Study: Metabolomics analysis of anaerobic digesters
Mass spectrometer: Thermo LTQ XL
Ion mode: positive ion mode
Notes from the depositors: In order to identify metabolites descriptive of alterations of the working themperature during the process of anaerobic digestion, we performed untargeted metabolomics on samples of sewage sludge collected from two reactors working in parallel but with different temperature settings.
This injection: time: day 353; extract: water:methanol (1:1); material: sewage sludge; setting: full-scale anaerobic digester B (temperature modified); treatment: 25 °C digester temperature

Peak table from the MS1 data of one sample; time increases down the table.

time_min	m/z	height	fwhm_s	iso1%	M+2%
2.66	59.060	2.3e5	17	-	-
2.66	128.070	1.4e4	25	-	-
2.66	165.113	7.0e3	20	-	-
2.68	252.095	8.8e3	15	-	-
2.69	88.075	2.9e5	6	-	-
2.69	252.115	2.5e4	17	-	-
2.69	252.103	2.1e4	14	-	-
2.69	268.111	1.6e4	7	-	-
2.69	308.095	1.2e4	48	-	-
2.71	283.174	1.9e4	34	-	-
2.71	537.214	9.0e3	28	-	-
2.73	268.095	1.6e4	8	-	-
2.73	356.351	8.5e3	53	-	-
2.74	165.113	7.7e3	6	-	-
2.74	252.099	7.6e3	17	-	-
2.76	60.044	3.1e5	9	-	-
2.76	252.113	2.1e4	37	-	-
2.76	254.113	9.4e3	30	-	-
2.76	288.117	8.2e3	6	-	-
2.76	130.086	7.5e3	17	-	-
2.77	59.060	2.3e5	9	-	-
2.77	252.103	2.5e4	20	-	-
2.77	179.972	1.4e4	7	-	-
2.77	252.121	9.7e3	28	-	-
2.77	286.108	9.4e3	6	-	-
2.77	112.895	8.2e3	22	-	-
2.77	79.988	7.8e3	19	-	-
2.77	252.096	7.5e3	7	-	-
2.79	269.107	1.5e5	47	-	-
2.79	300.201	3.8e4	85	-	-
2.79	118.086	1.0e4	22	-	-
2.80	88.075	3.2e5	10	-	-
2.83	64.015	3.2e5	11	-	-
2.83	269.101	2.3e4	48	-	-
2.85	74.096	4.7e4	8	-	-
2.85	358.367	1.1e4	88	-	-
2.85	270.107	9.2e3	29	-	-
2.85	114.091	7.5e3	8	-	-
2.86	105.042	7.9e3	15	-	-
2.88	287.116	5.1e4	12	-	-
2.88	268.108	2.3e4	35	-	-
2.90	60.044	2.7e5	6	-	-
2.90	79.029	7.6e3	12	-	-
2.91	268.118	7.4e3	17	-	-
2.93	69.044	1.1e5	13	-	-
2.94	268.117	7.7e3	20	-	-
2.96	268.096	2.2e4	12	-	-
2.96	112.895	1.0e4	9	-	-
2.96	321.131	7.9e3	28	-	-
2.96	301.204	7.5e3	43	-	-
2.97	83.060	2.7e4	39	-	-
3.01	175.001	1.9e4	36	-	-
3.01	130.086	7.2e3	28	-	-
3.02	64.015	3.4e5	7	-	-
3.02	59.060	2.4e5	15	-	-
3.02	96.921	1.1e4	6	-	-
3.04	60.044	3.1e5	14	-	-
3.05	105.042	7.1e3	14	-	-
3.08	268.097	2.0e4	20	-	-
3.10	286.118	2.0e4	4	-	-
3.11	330.336	1.5e4	62	26	-
3.13	74.096	4.9e4	48	-	-
3.13	111.066	2.5e4	28	-	-
3.13	81.044	1.1e4	12	-	-
3.13	231.170	1.0e4	37	-	-
3.13	224.114	9.8e3	37	-	-
3.16	69.044	1.7e5	17	-	-
3.16	81.987	2.7e4	59	-	-
3.16	268.099	2.0e4	13	-	-
3.18	88.075	3.7e5	22	-	-
3.18	64.015	3.4e5	14	-	-
3.19	114.091	1.0e4	12	-	-
3.22	64.015	2.6e5	3	-	-
3.22	328.320	1.2e4	37	-	-
3.24	163.016	1.8e4	48	-	-
3.24	553.208	1.0e4	27	-	-
3.24	137.050	7.4e3	9	-	-
3.24	713.067	7.2e3	40	-	-
3.25	88.075	3.3e5	6	3	-
3.27	165.113	9.5e3	19	-	-
3.29	272.100	1.1e4	30	-	-
3.29	391.284	7.7e3	39	-	-
3.30	60.044	3.1e5	13	-	-
3.30	69.044	1.8e5	9	3	-
3.30	123.092	1.6e4	6	-	-
3.30	152.959	7.3e3	15	-	-
3.32	88.075	3.8e5	13	-	-
3.32	114.091	1.6e4	36	-	-
3.32	138.042	8.1e3	50	-	-
3.33	179.972	1.4e4	16	-	-
3.36	89.079	7.6e3	20	-	-
3.38	59.060	2.3e5	10	-	-
3.38	253.093	1.9e4	47	-	-
3.44	193.143	7.7e3	9	-	-
3.46	60.044	3.3e5	11	-	-
3.46	59.060	2.3e5	6	-	-
3.46	438.378	1.7e4	46	21	-
3.46	283.026	8.3e3	51	-	-
3.46	286.106	7.8e3	27	-	-
3.47	213.053	1.2e4	50	-	-
3.49	64.015	2.8e5	5	-	-
3.49	69.044	1.7e5	9	-	-
3.49	141.032	9.2e3	12	-	-
3.49	81.044	7.3e3	15	-	-
3.50	88.075	3.5e5	5	-	-
3.52	59.060	1.9e5	6	-	-
3.52	397.294	1.1e4	15	-	-
3.53	165.113	8.3e3	16	-	-
3.55	60.044	3.3e5	7	-	-
3.55	162.945	1.8e4	20	-	-
3.55	112.895	7.8e3	53	-	-
3.55	104.992	7.2e3	6	-	-
3.58	88.075	3.7e5	7	-	-
3.58	59.060	2.2e5	6	-	-
3.58	105.042	8.5e3	8	-	-
3.60	111.066	3.2e4	25	-	-
3.60	83.060	2.8e4	19	-	-
3.60	377.145	1.2e4	38	-	-
3.60	291.048	9.2e3	26	-	-
3.60	124.087	7.6e3	8	-	-
3.61	268.097	1.3e4	7	-	-
3.61	136.059	8.2e3	5	-	-
3.63	142.016	5.8e4	160	-	-
3.63	137.047	1.2e4	5	-	-
3.63	286.106	9.4e3	17	-	-
3.63	286.122	7.4e3	19	-	-
3.64	320.982	8.9e3	21	-	-
3.66	88.075	3.8e5	5	-	-
3.66	225.053	6.3e4	138	-	-
3.66	210.079	7.6e3	64	-	-
3.67	64.015	3.9e5	14	-	-
3.67	69.044	1.7e5	10	-	-
3.67	124.086	1.3e4	22	-	-
3.67	105.042	1.2e4	24	-	-
3.67	166.974	8.3e3	6	-	-
3.69	113.070	7.2e3	6	-	-
3.71	171.149	7.9e4	196	-	-
3.71	287.116	5.8e4	49	-	-
3.71	81.044	7.4e3	26	-	-
3.74	228.195	8.5e3	27	-	-
3.75	80.993	7.1e3	36	-	-
3.77	452.393	7.8e3	55	-	-
3.78	164.109	1.1e5	27	-	-
3.80	60.044	3.2e5	12	-	-
3.85	344.227	3.0e4	64	-	-
3.85	286.119	1.5e4	11	-	-
3.86	60.044	2.8e5	5	-	-
3.88	83.060	3.0e4	22	-	-
3.89	64.015	3.5e5	4	2	-
3.89	59.060	2.1e5	4	-	-
3.89	287.116	5.2e4	14	16	-
3.89	242.080	3.8e4	120	-	-
3.89	350.326	8.2e3	71	-	-
3.91	136.061	3.8e5	8	-	-
3.91	60.044	3.2e5	6	-	-
3.91	326.047	8.3e3	13	-	-
3.91	327.201	7.6e3	27	-	-
3.92	59.060	2.0e5	5	-	-
3.92	164.109	1.0e5	6	-	-
3.94	152.959	7.9e3	27	-	-
3.96	177.032	4.0e4	35	-	-
3.96	113.070	8.4e3	22	-	-
3.99	179.972	1.2e4	6	-	-
4.00	164.110	1.2e5	6	-	-
4.00	159.043	1.0e5	64	-	-
4.00	302.305	2.5e4	94	-	-
4.00	123.091	1.5e4	44	-	-
4.02	286.120	2.0e4	7	-	-
4.03	328.320	1.3e4	57	-	-
4.03	113.071	8.3e3	7	-	-
4.05	64.015	3.8e5	4	-	-
4.05	81.987	2.8e4	50	-	-
4.05	454.348	1.3e4	7	-	-
4.05	199.180	1.2e4	7	-	-
4.05	171.043	7.1e3	36	-	-
4.06	60.044	3.4e5	26	-	-
4.06	371.298	9.4e3	21	-	-
4.08	269.087	1.3e5	72	-	-
4.08	286.108	1.0e4	30	-	-
4.10	164.110	1.2e5	9	-	-
4.10	74.096	5.0e4	30	-	-
4.10	111.066	4.4e4	47	-	-
4.11	126.065	1.4e4	8	-	-
4.13	300.052	1.6e4	69	-	-
4.13	399.259	1.2e4	19	-	-
4.14	259.106	1.6e4	50	-	-
4.14	364.342	8.2e3	15	-	-
4.14	165.113	7.7e3	12	-	-
4.16	64.015	3.7e5	13	-	-
4.19	303.308	7.8e3	8	-	-
4.19	206.024	7.3e3	15	-	-
4.20	270.091	1.3e4	66	-	-
4.22	88.075	3.9e5	7	2	-
4.22	59.060	1.8e5	6	-	-
4.25	69.044	1.5e5	15	-	-
4.25	81.044	7.6e3	32	-	-
4.27	59.060	2.1e5	10	-	-
4.27	69.044	1.2e5	7	-	-
4.27	244.190	6.5e4	12	-	-
4.28	226.180	2.0e4	10	-	-
